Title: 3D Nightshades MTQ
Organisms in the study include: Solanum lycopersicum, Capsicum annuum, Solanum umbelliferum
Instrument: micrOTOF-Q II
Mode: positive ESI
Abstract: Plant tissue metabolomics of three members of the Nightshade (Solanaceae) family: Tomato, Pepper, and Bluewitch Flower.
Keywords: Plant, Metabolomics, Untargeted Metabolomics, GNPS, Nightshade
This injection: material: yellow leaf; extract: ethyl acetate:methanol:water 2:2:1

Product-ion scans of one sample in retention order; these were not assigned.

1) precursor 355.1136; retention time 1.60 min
strong (>30%): 163.0395
medium (5-30%): 117.0344 135.0446 145.0285 164.0434
weak (<5%): 136.0484 146.0312

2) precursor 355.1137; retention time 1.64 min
strong (>30%): 163.0407
medium (5-30%): 117.0341 135.0439 145.0294 164.0418
weak (<5%): 107.0479 136.0477 146.0323

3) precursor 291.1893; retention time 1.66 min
strong (>30%): 147.0448
medium (5-30%): 91.0487 119.0486 148.0442 201.1234 217.1374 218.1200 260.1328 274.1454 289.2075
weak (<5%): 219.1272

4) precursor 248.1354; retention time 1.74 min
strong (>30%): 91.0553 93.0697 121.0292
medium (5-30%): 110.0961
weak (<5%): 94.0741 96.0735 111.0999 122.0345 138.0567 211.9000 233.0689

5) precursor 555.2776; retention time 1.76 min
strong (>30%): 248.1307 349.1397 359.1335 393.1373 553.2468
medium (5-30%): 143.0748 151.0596 202.0240 246.0665 261.0302 287.0963 299.1178 331.1389 397.1000

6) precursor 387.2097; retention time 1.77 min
strong (>30%): 95.0873 105.0698 107.0846 119.0847 123.0805 137.0985 147.1159 149.1002 159.1155 189.1288 207.1389
medium (5-30%): 121.1028 135.1074 191.1403

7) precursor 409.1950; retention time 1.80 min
strong (>30%): 349.1793 407.1885
medium (5-30%): 109.0901 133.1036 219.0299 271.0863 315.0966 323.1176 406.2101
weak (<5%): 146.1040 147.0904 203.0535 247.0929 353.1624

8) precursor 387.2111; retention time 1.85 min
strong (>30%): 95.0843 107.0862 109.0663 121.0997 123.0804 133.0980 147.1167 149.0997 189.1267 207.1378
medium (5-30%): 97.0641 119.0850 131.0851 209.1522

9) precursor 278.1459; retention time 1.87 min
strong (>30%): 93.0701 110.0970 151.0408
medium (5-30%): 91.0540 152.0437
weak (<5%): 94.0769 108.0264 111.0977 120.0856

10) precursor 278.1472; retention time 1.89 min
strong (>30%): 91.0530 151.0414 152.0405
medium (5-30%): 93.0695 108.0157 110.0993 111.0985 112.0877 120.0835 121.0909 123.0427 211.0193 229.1248 254.1638

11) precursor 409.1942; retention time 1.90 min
strong (>30%): 97.0694 133.1018 139.1072 170.0321 177.0012 194.1205 216.0155 218.0240 285.1353 311.0967 313.0850 320.0310 367.1581 407.1898

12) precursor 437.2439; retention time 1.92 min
strong (>30%): 435.2193
medium (5-30%): 273.1653

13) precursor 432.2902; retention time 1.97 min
strong (>30%): 237.0949 273.1647
medium (5-30%): 164.0914 171.1140 177.0535 217.0943 222.1345 263.0808 271.1629 281.1015 301.1217 320.1010 373.1255 380.1848

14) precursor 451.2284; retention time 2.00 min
strong (>30%): 125.0675 149.0601 158.0564 159.0975 175.0893 235.1181 257.1629 283.0857 299.0527 329.0680 353.0684 365.0626 393.2100 449.2074

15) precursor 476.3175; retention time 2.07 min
strong (>30%): 207.0634 291.1072 315.1752
medium (5-30%): 103.0412 108.0793 155.0816 166.0805 175.0381 208.0635 273.1259 292.1084 297.1211 371.1772 372.1544

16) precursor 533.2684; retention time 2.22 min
strong (>30%): 109.1010 133.1013 135.1173 137.0971 175.1504 191.1442 193.1619 211.1716
medium (5-30%): 107.0877 123.0793 136.1309 149.1345 151.1168 324.0972

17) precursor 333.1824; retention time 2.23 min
strong (>30%): 245.0939 259.1217 284.1169 291.1465
medium (5-30%): 132.0431 164.0682 190.0861 230.0932 232.1084 260.1240 285.1176 292.1486 302.1273 303.1268

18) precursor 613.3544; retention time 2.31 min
strong (>30%): 120.0800 133.0986 145.0792 219.1050 233.0686 269.1524 287.0591 303.0409 304.0573 317.0668 319.1299 448.2501 610.3055 611.3126

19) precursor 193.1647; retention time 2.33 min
strong (>30%): 91.0548 105.0684 107.0849 109.0983 119.0864 133.1028 134.1026 145.1013
medium (5-30%): 95.0836 110.1100 120.0897 146.1049 147.1173 175.1509

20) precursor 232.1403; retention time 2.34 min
strong (>30%): 91.0565 93.0701 105.0350 110.0967
medium (5-30%): 94.0716 95.0701 106.0366 111.0996 119.0817 122.0569 126.0893

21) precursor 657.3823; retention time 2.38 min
strong (>30%): 124.1144 131.0694 133.1060 137.0995 138.0908 140.1165 203.1078 286.1407 301.1153 323.1022 363.1369 480.1814 654.3432 655.3514

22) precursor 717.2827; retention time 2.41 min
strong (>30%): 351.0858 383.1125
medium (5-30%): 231.0661 263.0720 323.0907 325.1035 342.1086 352.0900 357.1331 384.1228 392.1122 411.1083 518.1814 715.3741

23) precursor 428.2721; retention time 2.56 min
strong (>30%): 191.1098 205.1543 247.1775 265.1852 425.2197
medium (5-30%): 86.0999 101.0600 163.0321 237.1054 248.1802 315.1689 365.1489 400.1672 425.7169

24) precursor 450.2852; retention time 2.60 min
strong (>30%): 80.0526 102.0686 120.0829 147.1166 150.0584 159.0923 163.0430 195.0542 218.1062 259.0890 316.1578 447.2417 447.7290 448.2307

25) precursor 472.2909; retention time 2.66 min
strong (>30%): 98.9815 102.0684 124.0376 133.0881 177.0543 198.1142 216.1316 275.2028 307.1810 309.1317 469.2496 469.7473 470.2467
medium (5-30%): 137.0911

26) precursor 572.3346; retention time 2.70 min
strong (>30%): 133.0958 145.1008 267.2095 297.1832 303.2271 315.1964 569.2946 570.2908
medium (5-30%): 241.1045 285.2276 298.1861 425.2298 443.2549 479.2659

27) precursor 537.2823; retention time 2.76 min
strong (>30%): 357.2039 359.2206
medium (5-30%): 203.0535 358.2086 360.2231 375.2088 535.2573
weak (<5%): 287.1289 342.1205 355.1888 361.2294

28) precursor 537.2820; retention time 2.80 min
strong (>30%): 357.2032 359.2198
medium (5-30%): 287.1254 355.1867 358.2084 360.2202 361.2306 375.2127 535.2531
weak (<5%): 133.0874 203.0558 339.1916 356.1917

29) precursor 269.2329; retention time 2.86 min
strong (>30%): 105.0654 119.0804 121.1004 129.0699 143.0865 147.1301 159.1162 161.1384 173.1369 185.1315 187.1530 199.1465

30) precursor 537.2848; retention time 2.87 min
strong (>30%): 357.2028 359.2197
medium (5-30%): 201.0384 203.0523 305.2499 339.1974 355.1885 358.2054 360.2213 361.2327 375.2134 423.2322 519.2581 535.2507
